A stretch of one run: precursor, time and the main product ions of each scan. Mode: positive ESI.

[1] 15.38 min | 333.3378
High, above 25% of base peak: 333.3367 | Mid, 5-25%: 241.2744 / 92.0580 / 91.0548 / 58.0648 | Low, below 5%: 240.2701

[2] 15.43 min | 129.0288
High, above 25% of base peak: 97.0032 | Mid, 5-25%: 109.0254 / 84.9630 / 79.0102 / 68.9809 / 52.9497 | Low, below 5%: 97.0470 / 56.9416

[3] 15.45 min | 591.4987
High, above 25% of base peak: 591.4972 | Mid, 5-25%: 583.7156 / 467.1652 / 233.1775 | Low, below 5%: 586.4221 / 576.1859 / 560.0060 / 559.8513 / 559.1859 / 467.2468 / 438.2375 / 425.1381 / 362.2179 / 361.0957 / 339.3026 / 283.1859 / 221.1168 / 117.0888 / 80.9465 / 60.0812

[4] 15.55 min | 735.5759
High, above 25% of base peak: 184.0744 | Mid, 5-25%: 735.5704 / 185.0780

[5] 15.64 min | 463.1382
High, above 25% of base peak: 463.1395 / 333.1867 / 317.2094 / 317.1727 / 308.0458 / 248.0950 / 239.2368 / 185.1170 / 95.0830 / 73.0275 | Mid, 5-25%: 445.2184 / 430.9114 / 429.2963 / 419.3113 / 417.2188 / 375.2919 / 374.3050 / 371.1488 / 364.2964 / 327.2175 / 327.1940 / 324.8711 / 313.2759 / 277.1800 / 212.1304 / 198.9359 / 137.0566 / 83.0197

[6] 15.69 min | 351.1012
High, above 25% of base peak: 333.2338 / 319.1358 / 304.9006 / 301.1784 / 295.2013 / 292.2337 / 275.1797 / 267.1072 / 235.9346 / 226.2166 / 224.8946 / 209.0815 / 182.9402 / 162.0623 / 113.0269 / 82.9472 | Mid, 5-25%: 333.2061 / 297.0204 / 279.1940 / 259.0033 / 245.0792 / 228.9669 / 209.1342 / 113.0950

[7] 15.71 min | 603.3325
High, above 25% of base peak: 335.1272 | Mid, 5-25%: 336.1297 / 291.2290 / 291.1930 / 89.0615 | Low, below 5%: 529.2692 / 463.2542 / 423.2198 / 337.1304 / 292.2240 / 163.0395 / 103.0732

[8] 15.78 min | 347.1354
High, above 25% of base peak: 235.0090 / 216.9992 | Mid, 5-25%: 347.1370 / 291.0731 / 236.0453 / 221.1036 / 173.0136 / 105.0353 | Low, below 5%: 276.8512 / 255.2864 / 254.2832 / 251.1832 / 238.9240 / 143.0557

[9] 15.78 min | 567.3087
High, above 25% of base peak: 301.1435 / 289.1551 | Mid, 5-25%: 89.0577 | Low, below 5%: 302.1479 / 302.0841 / 290.1548 / 177.1124 / 108.0799 / 60.0803

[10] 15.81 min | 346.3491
High, above 25% of base peak: 235.0107 / 216.9992 | Mid, 5-25%: 346.3484 / 291.0723 / 143.0556 / 58.0652 | Low, below 5%: 314.0900 / 254.2860 / 222.1064 / 173.0096 / 107.0863 / 86.9900 / 57.0686

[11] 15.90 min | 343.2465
High, above 25% of base peak: 343.2471 | Mid, 5-25%: 282.2812 / 240.2325 | Low, below 5%: 336.6714 / 326.0237 / 311.1891 / 297.2249 / 297.1764 / 297.0696 / 293.1999 / 284.1536 / 283.0828 / 280.2366 / 279.2174 / 265.2588 / 255.1252 / 255.0877 / 234.0207 / 230.9966 / 225.0875 / 195.1326 / 190.9673 / 171.0809 / 109.0976 / 84.9594 / 71.0835 / 60.0454

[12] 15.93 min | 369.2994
High, above 25% of base peak: 369.2993 | Mid, 5-25%: 289.0046 / 243.9827 / 214.2501 / 130.1640 / 81.0691 / 57.0704 | Low, below 5%: 321.0260 / 305.2486 / 288.0153 / 266.2445 / 259.2379 / 235.2356 / 221.0331 / 215.1770 / 201.0573 / 199.0420 / 195.1217 / 187.1459 / 175.1444 / 173.0771 / 169.0292 / 136.9731 / 123.1197 / 97.1114 / 95.0877 / 75.0252 / 73.0249

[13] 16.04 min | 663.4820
High, above 25% of base peak: 663.4844 | Mid, 5-25%: 607.3856 / 552.3284 / 551.3299 / 497.3837 / 495.2695 / 57.0726 | Low, below 5%: 618.1303 / 608.6177 / 608.3922 / 599.4988 / 551.5805 / 496.2663 / 495.7315 / 495.2104 / 491.2637 / 478.3280 / 444.2391 / 439.2045 / 383.1319 / 361.6800 / 327.0755 / 298.0345 / 228.2271 / 173.0789 / 149.1137 / 86.0970 / 59.0481

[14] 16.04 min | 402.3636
High, above 25% of base peak: 402.3608 / 283.2636 | Mid, 5-25%: 384.3678 / 327.2149 / 325.2010 / 295.1961 / 120.0994 / 57.0705 | Low, below 5%: 371.3808 / 339.2170 / 324.2345 / 284.2664 / 277.1410 / 251.1291 / 212.9967 / 196.9892 / 181.1242 / 167.1252 / 119.0538 / 115.0581 / 86.0947 / 81.0704 / 77.0044

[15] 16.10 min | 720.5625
High, above 25% of base peak: 720.5555 | Mid, 5-25%: 184.0758 | Low, below 5%: 716.1086 / 697.3016 / 670.9018 / 426.4477 / 170.0116

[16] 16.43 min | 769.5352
High, above 25% of base peak: 195.0047 / 146.9826 | Mid, 5-25%: 757.5472 / 756.5511 / 723.4908 / 710.4810 / 697.4824 / 599.5037 / 597.4893 / 575.5048 / 573.4869 / 317.2125 / 193.0493 / 184.0722 | Low, below 5%: 698.4783 / 628.5353 / 615.4983 / 598.4864 / 586.4937 / 551.5040 / 478.3298 / 313.2730 / 150.1337 / 111.1154 / 108.0823

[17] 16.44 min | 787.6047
High, above 25% of base peak: 787.6046 | Mid, 5-25%: 184.0721 | Low, below 5%: 782.5620 / 781.5424 / 780.1828 / 778.5741 / 778.2119 / 776.1445 / 771.9460 / 769.5599 / 745.7975 / 718.4769 / 525.3625 / 363.2574 / 362.2432 / 335.1165

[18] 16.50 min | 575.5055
High, above 25% of base peak: 575.5060 | Mid, 5-25%: 570.6144 | Low, below 5%: 573.8170 / 571.8166 / 566.6698 / 560.7245 / 558.3704 / 557.8506 / 557.4202 / 554.5447 / 551.6984 / 543.8369 / 543.2723 / 541.3751 / 366.9066

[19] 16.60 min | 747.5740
High, above 25% of base peak: 747.5754 | Mid, 5-25%: 575.5060 | Low, below 5%: 738.5573 / 737.1381 / 736.5723 / 715.6387 / 665.9896 / 609.1289 / 576.5034 / 569.4565 / 479.3392 / 403.2426 / 323.2515 / 185.0737 / 184.0715

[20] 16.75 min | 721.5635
High, above 25% of base peak: 184.0747 | Mid, 5-25%: 721.5566 / 185.0783 | Low, below 5%: 125.0026 / 86.0933

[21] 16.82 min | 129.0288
High, above 25% of base peak: 109.0253 / 97.0058 / 68.9811 / 59.0062 | Mid, 5-25%: 101.0100 / 85.0206 / 79.0136 / 76.9970 | Low, below 5%: 97.8763 / 83.0482 / 57.0362

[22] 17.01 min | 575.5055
High, above 25% of base peak: 575.5054 | Low, below 5%: 562.0323 / 557.1664 / 542.7257 / 530.4760 / 361.3274 / 309.1986 / 239.1262 / 156.8463 / 133.0853 / 55.0519

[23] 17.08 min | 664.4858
High, above 25% of base peak: 664.4886 | Mid, 5-25%: 608.3983 / 552.3336 / 496.2719 | Low, below 5%: 662.4498 / 608.8190 / 597.4152 / 567.4922 / 551.3312 / 520.3607 / 507.2747 / 498.8476 / 498.3680 / 497.3792 / 495.2690 / 481.8633 / 478.3266 / 455.3350 / 446.3647 / 440.1967 / 439.2347 / 383.1346 / 362.3353 / 327.0776 / 324.9444 / 219.2047 / 178.1135 / 57.0696

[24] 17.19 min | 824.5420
High, above 25% of base peak: 824.5404 | Low, below 5%: 792.7557 / 756.5544 / 714.2642 / 697.4706 / 669.4348 / 650.7225 / 504.3422 / 487.3037

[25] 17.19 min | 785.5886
High, above 25% of base peak: 785.5864 | Low, below 5%: 763.8002 / 762.8198 / 762.0312 / 757.5388 / 726.5139 / 461.9810 / 448.4327 / 448.0240 / 447.4717 / 447.4306 / 399.1648 / 360.3214 / 185.0764 / 184.8038 / 184.0866

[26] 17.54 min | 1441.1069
High, above 25% of base peak: 1441.1056 / 184.0736 | Mid, 5-25%: 735.5753 / 734.5659 / 707.5432 / 706.5369 / 198.0897 / 185.0758 | Low, below 5%: 708.5502 / 104.1075 / 86.0952

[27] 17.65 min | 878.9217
High, above 25% of base peak: 482.5131 / 481.5097 / 398.4181 / 397.4160 | Mid, 5-25%: 479.5045 / 186.2208 | Low, below 5%: 572.1810 / 399.4232 / 71.0843

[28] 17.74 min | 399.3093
High, above 25% of base peak: 399.3099 / 319.1966 | Mid, 5-25%: 321.2112 / 295.1979 / 187.2260 / 186.2206 / 86.0979 | Low, below 5%: 367.2143 / 355.1596 / 322.2138 / 320.1959 / 281.1403 / 222.0229 / 214.2458 / 192.1100 / 188.2301 / 163.0115 / 159.1919 / 158.1888 / 151.0800 / 131.1652 / 124.9982 / 85.0993 / 71.0872 / 57.0699

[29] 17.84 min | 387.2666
High, above 25% of base peak: 295.1954 | Mid, 5-25%: 296.1974 / 86.0975

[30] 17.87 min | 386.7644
High, above 25% of base peak: 295.1967 / 86.0967 | Mid, 5-25%: 296.1981 / 294.1823 / 163.0148 | Low, below 5%: 293.1798 / 214.9997 / 72.0894 / 68.0568

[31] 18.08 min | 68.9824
High, above 25% of base peak: 68.9821 | Mid, 5-25%: 68.9491 / 68.9316

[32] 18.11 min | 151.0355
High, above 25% of base peak: 151.0354 / 133.0251 | Mid, 5-25%: 118.9886 / 118.9777 / 114.9854 / 101.0108 / 86.9646 / 84.9628 | Low, below 5%: 129.9815 / 116.9877 / 106.9617 / 94.9011 / 55.0156

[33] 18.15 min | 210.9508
High, above 25% of base peak: 210.9481 | Mid, 5-25%: 201.8914 / 196.9139 / 194.9353 / 192.9903 / 192.9374 / 183.0296 / 181.0043 / 179.9295 / 179.0629 / 178.9830 / 178.9563 / 178.9143 / 80.9496 / 64.9748 | Low, below 5%: 193.9320 / 187.2027 / 180.9876 / 179.9792 / 179.0254 / 176.9570 / 164.1831 / 148.9342 / 105.9846

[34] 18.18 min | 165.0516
High, above 25% of base peak: 117.0309 / 103.0143 / 100.9314 / 88.9685 / 56.9424 | Mid, 5-25%: 147.0431 / 146.9994 / 146.9560 / 144.9373 / 133.0251 / 132.9579 / 132.9023 / 125.0067 / 116.9880 / 109.1007 / 99.9366 / 88.9118 / 87.0196 / 86.9541 / 84.9594 / 75.0017 / 73.0049 / 56.9647 | Low, below 5%: 132.9856 / 120.9666 / 119.0106 / 85.0842 / 60.9838

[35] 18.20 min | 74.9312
High, above 25% of base peak: 74.9309 | Mid, 5-25%: 58.9693 | Low, below 5%: 56.9627

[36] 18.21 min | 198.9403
High, above 25% of base peak: 84.9601 | Mid, 5-25%: 181.0068 / 180.9741 / 174.9222 / 166.9577 / 162.9478 / 154.9526 / 152.9516 / 150.9979 / 147.0416 / 140.9225 / 136.9847 / 135.0217 / 134.9448 / 134.8913 / 132.9758 / 124.9385 / 120.9545 / 104.9467 / 88.9528 / 83.0861 / 71.0869 | Low, below 5%: 198.9405 / 169.0022 / 168.9884 / 133.9017 / 105.0126 / 56.9410

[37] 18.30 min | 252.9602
High, above 25% of base peak: 252.9578 / 234.9510 / 220.9357 / 220.8650 / 206.9808 | Mid, 5-25%: 238.8736 / 235.0247 / 235.0044 / 223.0349 / 221.0446 / 221.0042 / 220.9711 / 202.9615 / 202.9263 / 192.9379 / 190.9395 | Low, below 5%: 244.1579 / 238.0524 / 234.9102 / 222.9855 / 216.9387 / 154.0323

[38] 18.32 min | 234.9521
High, above 25% of base peak: 234.9528 | Mid, 5-25%: 216.9398 / 211.9424 | Low, below 5%: 218.2780 / 217.8572 / 217.1960 / 216.9843 / 207.9048 / 203.0290 / 203.0103 / 202.9489 / 202.9330 / 202.8906 / 172.9123 / 170.9030

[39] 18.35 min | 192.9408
High, above 25% of base peak: 161.0210 / 131.0099 / 84.9599 | Mid, 5-25%: 174.9963 / 174.9523 / 160.9822 / 148.9503 / 133.0245 / 104.9944 / 100.9935 / 98.9359 / 81.0720 / 71.0673 / 68.9813 / 51.9404 | Low, below 5%: 175.0618 / 174.9257 / 149.9116 / 145.0290 / 132.9657 / 128.9854 / 128.9559 / 118.9354 / 117.0290 / 116.9642 / 96.9367 / 88.9841 / 81.9502

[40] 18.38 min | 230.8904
High, above 25% of base peak: 230.8899 / 198.9404 | Mid, 5-25%: 221.9063 / 198.9854 / 186.9047 / 182.9354 / 154.9489 | Low, below 5%: 213.0208 / 184.1661 / 180.9690 / 134.9413 / 84.9592

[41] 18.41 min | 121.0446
High, above 25% of base peak: 121.0451 / 88.9531 | Mid, 5-25%: 93.0129 / 78.9860 | Low, below 5%: 118.9550 / 104.9361 / 102.9975 / 92.9759

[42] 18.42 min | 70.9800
High, above 25% of base peak: 70.9807 | Low, below 5%: 68.9634 / 56.9627

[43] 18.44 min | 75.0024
High, above 25% of base peak: 75.0031 / 65.9782 / 50.9710 | Mid, 5-25%: 66.0155

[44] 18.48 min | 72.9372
High, above 25% of base peak: 72.9363 / 55.0544 | Mid, 5-25%: 58.9709 / 56.9660 | Low, below 5%: 58.1636 / 55.9338 / 55.0925

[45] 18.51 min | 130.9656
High, above 25% of base peak: 130.9652 / 84.9601 | Mid, 5-25%: 98.9543 / 86.9737

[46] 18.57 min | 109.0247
High, above 25% of base peak: 109.0243 | Mid, 5-25%: 79.0133 / 76.9298 | Low, below 5%: 94.9352 / 92.9651 / 90.9790 / 84.9592

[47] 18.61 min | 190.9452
High, above 25% of base peak: 172.9327 / 161.0341 / 133.0056 / 128.9456 / 84.9596 | Mid, 5-25%: 174.8778 / 170.9369 / 162.9712 / 162.9305 / 158.9592 / 158.9067 / 154.1192 / 152.9055 / 148.1117 / 147.0034 / 144.9550 / 144.9383 / 144.9223 / 133.0202 / 131.0240 / 124.9596 / 118.9720 / 117.9332 / 114.9636 / 112.9686 / 98.9530 / 96.9559 / 94.9973

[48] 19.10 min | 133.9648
High, above 25% of base peak: 102.0107 | Mid, 5-25%: 133.9634 / 118.9392 / 115.9906 / 115.9542 / 101.9492 / 100.9289 / 89.9704 / 71.9283 / 69.9819 | Low, below 5%: 105.9327 / 101.0082 / 88.9658 / 87.9520

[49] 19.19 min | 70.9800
High, above 25% of base peak: 70.9818 | Mid, 5-25%: 53.0396

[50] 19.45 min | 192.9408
High, above 25% of base peak: 84.9608 | Mid, 5-25%: 190.9477 / 174.9696 / 172.9296 / 156.9807 / 156.9578 / 148.9487 / 147.0033 / 146.9597 / 142.9910 / 132.9860 / 131.0045 / 128.9653 / 115.9078 / 114.9476 / 88.0433 / 74.9527 | Low, below 5%: 174.9968 / 121.0057

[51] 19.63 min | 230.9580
High, above 25% of base peak: 156.8891 / 150.9635 / 84.9606 | Mid, 5-25%: 212.9455 / 212.9201 / 212.8951 / 202.8467 / 198.9378 / 194.9879 / 194.9113 / 180.9818 / 168.9017 / 166.9581 / 166.9110 / 164.8970 / 152.9480 / 152.9218 / 152.8721 / 145.9325 / 142.9527 / 128.9764 / 98.9755 / 97.0300 | Low, below 5%: 199.1358 / 151.9253 / 148.9598 / 138.9297 / 124.9360

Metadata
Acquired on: 6545 Q-TOF LC/MS
Sample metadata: run type: pooled QC
Data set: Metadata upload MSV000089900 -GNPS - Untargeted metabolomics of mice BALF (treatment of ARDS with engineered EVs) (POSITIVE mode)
